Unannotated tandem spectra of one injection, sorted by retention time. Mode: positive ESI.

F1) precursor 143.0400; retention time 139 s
60.958 / 53
72.081 / 47
78.997 / 47
84.960 / 596
86.097 / 58
97.008 / 202
102.013 / 113
102.970 / 117
120.024 / 999

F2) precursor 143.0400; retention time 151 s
60.958 / 45
78.997 / 46
84.960 / 553
86.096 / 64
97.008 / 241
102.013 / 85
102.970 / 103
120.024 / 999

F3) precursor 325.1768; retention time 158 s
55.938 / 52
70.065 / 74
75.887 / 68
84.081 / 91
92.942 / 69
101.060 / 114
114.930 / 71
122.935 / 66
198.047 / 83
225.124 / 73
325.178 / 999

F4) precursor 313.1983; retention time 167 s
84.081 / 94
152.974 / 82
172.108 / 732
255.200 / 84
313.200 / 999

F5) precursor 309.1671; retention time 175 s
86.097 / 39
99.990 / 32
136.075 / 36
309.165 / 999

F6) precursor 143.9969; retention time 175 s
62.929 / 66
78.997 / 30
84.960 / 999
97.008 / 226
102.013 / 41
102.970 / 151
103.955 / 78
120.024 / 706
120.981 / 32
121.966 / 521
122.019 / 778

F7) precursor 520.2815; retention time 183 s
86.067 / 67
86.097 / 143
140.068 / 71
206.117 / 999
376.453 / 76
397.250 / 82
425.242 / 259
520.278 / 117

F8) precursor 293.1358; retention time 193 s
51.057 / 26
57.910 / 28
67.962 / 32
144.993 / 27
168.102 / 62
230.153 / 34
247.075 / 70
265.087 / 46
293.136 / 999

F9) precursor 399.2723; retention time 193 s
72.021 / 53
86.096 / 102
90.931 / 54
215.265 / 71
227.090 / 66
283.238 / 67
399.271 / 999

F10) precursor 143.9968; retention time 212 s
60.958 / 71
60.987 / 36
62.929 / 107
78.997 / 61
79.018 / 116
84.960 / 999
97.008 / 259
102.013 / 82
102.970 / 144
103.956 / 75
120.024 / 759
121.966 / 658
122.019 / 859

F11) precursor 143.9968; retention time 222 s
60.958 / 84
62.929 / 129
70.013 / 30
78.997 / 67
79.018 / 189
84.960 / 949
88.023 / 34
97.008 / 262
102.013 / 40
102.970 / 153
103.956 / 99
120.024 / 699
120.981 / 38
121.966 / 747
122.019 / 999

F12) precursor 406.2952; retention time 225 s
278.338 / 42
353.245 / 51
388.286 / 151
406.298 / 999

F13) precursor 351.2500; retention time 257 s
54.896 / 205
183.103 / 264
250.724 / 275
289.218 / 508
315.231 / 999
333.242 / 530

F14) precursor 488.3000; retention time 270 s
80.948 / 303
183.153 / 49
413.267 / 69
447.241 / 336
465.250 / 349
488.299 / 999

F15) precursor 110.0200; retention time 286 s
67.054 / 90
72.937 / 33
77.999 / 82
81.070 / 33
87.004 / 999
96.009 / 73

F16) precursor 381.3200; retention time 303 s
76.094 / 67
81.070 / 106
95.086 / 85
107.085 / 80
109.102 / 230
135.117 / 85
145.100 / 84
158.947 / 66
159.117 / 78
161.133 / 116
281.045 / 77
291.211 / 70
381.315 / 999

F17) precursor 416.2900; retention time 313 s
50.903 / 119
65.945 / 139
72.052 / 123
95.000 / 118
108.088 / 136
118.086 / 999
250.308 / 128
264.930 / 150

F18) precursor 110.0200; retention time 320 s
67.055 / 96
72.937 / 36
77.999 / 113
81.070 / 35
87.004 / 999
96.009 / 101

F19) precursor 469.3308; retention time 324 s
81.070 / 329
93.070 / 183
95.086 / 634
97.101 / 105
105.070 / 297
107.085 / 333
109.101 / 448
119.086 / 427
121.101 / 398
123.117 / 289
133.101 / 457
135.117 / 404
137.132 / 177
145.101 / 77
147.117 / 473
149.133 / 193
159.117 / 203
161.132 / 538
163.148 / 115
173.132 / 562
175.148 / 354
187.148 / 754
188.152 / 79
189.164 / 411
191.179 / 999
201.164 / 73
203.179 / 852
205.122 / 81
205.194 / 176
217.195 / 412
219.138 / 241
231.138 / 111
233.153 / 571
447.238 / 224
465.253 / 93
469.334 / 545

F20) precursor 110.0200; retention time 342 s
67.055 / 55
72.937 / 32
77.999 / 110
87.004 / 999
96.009 / 104

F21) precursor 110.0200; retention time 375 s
67.055 / 41
69.045 / 40
77.999 / 100
87.004 / 999
96.009 / 84

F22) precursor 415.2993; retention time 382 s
73.062 / 21
107.085 / 29
111.980 / 24
115.037 / 367
255.210 / 26
273.220 / 31
397.309 / 92
415.303 / 999

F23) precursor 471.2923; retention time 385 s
143.074 / 66
189.164 / 108
348.318 / 56
471.293 / 999

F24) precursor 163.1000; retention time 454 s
72.937 / 258
90.948 / 42
100.024 / 110
102.924 / 25
105.033 / 36
113.964 / 781
121.076 / 30
122.071 / 61
123.079 / 37
131.974 / 314
136.087 / 36
140.973 / 45
163.098 / 999

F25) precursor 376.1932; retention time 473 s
331.138 / 50
333.150 / 210
335.166 / 999
336.169 / 114

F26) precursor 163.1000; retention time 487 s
72.937 / 176
90.948 / 109
107.085 / 24
112.967 / 29
113.964 / 645
121.076 / 22
122.071 / 85
122.083 / 23
131.974 / 257
140.081 / 26
163.098 / 999

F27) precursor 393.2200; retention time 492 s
133.057 / 77
254.872 / 79
255.101 / 72
307.138 / 151
309.151 / 172
311.167 / 163
329.177 / 999
347.189 / 326

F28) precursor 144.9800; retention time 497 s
62.929 / 197
103.955 / 125
121.966 / 999
144.982 / 45

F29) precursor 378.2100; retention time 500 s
72.938 / 64
87.977 / 70
317.341 / 88
335.167 / 512
337.183 / 999
338.188 / 122
355.193 / 743

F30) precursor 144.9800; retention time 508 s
62.929 / 205
103.955 / 132
121.966 / 999
144.982 / 51

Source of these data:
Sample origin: Rattus norvegicus
Instrument: Q Exactive
Study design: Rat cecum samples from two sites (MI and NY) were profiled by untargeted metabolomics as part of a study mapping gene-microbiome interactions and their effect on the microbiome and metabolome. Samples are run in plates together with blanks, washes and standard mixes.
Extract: 50% MeOH
Setting: site MI
Material: cecum
Method: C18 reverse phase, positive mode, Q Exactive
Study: CMI - SEED - Cecum Metabolomics
Tags: rat, cecum, SEED, CMI
Accession: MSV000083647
